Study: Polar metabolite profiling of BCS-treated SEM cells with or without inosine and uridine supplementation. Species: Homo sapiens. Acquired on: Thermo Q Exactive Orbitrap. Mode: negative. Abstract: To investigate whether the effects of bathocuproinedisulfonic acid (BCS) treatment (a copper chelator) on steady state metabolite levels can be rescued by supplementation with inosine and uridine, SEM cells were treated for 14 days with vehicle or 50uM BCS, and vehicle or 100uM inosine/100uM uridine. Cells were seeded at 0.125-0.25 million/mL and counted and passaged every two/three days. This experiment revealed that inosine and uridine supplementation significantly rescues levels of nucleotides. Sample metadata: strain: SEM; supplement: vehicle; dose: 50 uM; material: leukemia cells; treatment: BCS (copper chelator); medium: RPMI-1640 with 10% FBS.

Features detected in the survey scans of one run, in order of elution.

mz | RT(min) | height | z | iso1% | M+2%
175.087 | 15.49 | 2.2e4 | - | - | -
277.145 | 15.49 | 2.0e4 | - | - | -
137.942 | 15.49 | 1.7e4 | - | - | -
445.951 | 15.51 | 5.2e4 | - | - | -
446.943 | 15.51 | 4.6e4 | - | - | -
201.982 | 15.51 | 3.4e4 | - | - | -
169.099 | 15.51 | 2.4e4 | - | - | -
240.871 | 15.51 | 1.9e4 | - | - | -
492.863 | 15.53 | 4.1e4 | - | - | -
124.005 | 15.53 | 2.9e4 | - | - | -
216.993 | 15.53 | 2.8e4 | - | - | -
293.997 | 15.53 | 2.2e4 | - | - | -
126.987 | 15.53 | 1.8e4 | - | - | -
276.901 | 15.53 | 1.8e4 | - | - | -
586.992 | 15.55 | 4.0e4 | - | - | -
408.003 | 15.55 | 3.2e4 | - | - | -
239.020 | 15.55 | 2.6e4 | - | - | -
228.161 | 15.55 | 2.4e4 | - | - | -
126.906 | 15.55 | 2.2e4 | - | - | -
376.861 | 15.55 | 2.1e4 | - | - | -
313.165 | 15.55 | 1.8e4 | - | - | -
275.041 | 15.55 | 1.7e4 | - | - | -
780.965 | 15.57 | 5.1e4 | - | - | -
487.200 | 15.57 | 2.7e4 | - | - | -
328.031 | 15.57 | 2.4e4 | - | - | -
138.972 | 15.57 | 2.3e4 | - | - | -
450.948 | 15.57 | 2.1e4 | - | - | -
494.861 | 15.59 | 3.2e4 | - | - | -
244.994 | 15.59 | 2.9e4 | - | - | -
337.898 | 15.59 | 2.4e4 | - | - | -
112.990 | 15.61 | 2.0e5 | - | - | -
790.941 | 15.61 | 8.9e4 | - | - | -
394.944 | 15.61 | 5.3e4 | - | - | -
792.939 | 15.61 | 2.7e4 | - | - | -
188.987 | 15.61 | 2.3e4 | - | - | -
127.005 | 15.64 | 4.0e5 | - | - | -
184.962 | 15.64 | 3.5e4 | - | - | -
781.960 | 15.64 | 3.3e4 | - | - | -
407.902 | 15.64 | 2.3e4 | - | - | -
134.917 | 15.64 | 2.3e4 | - | - | -
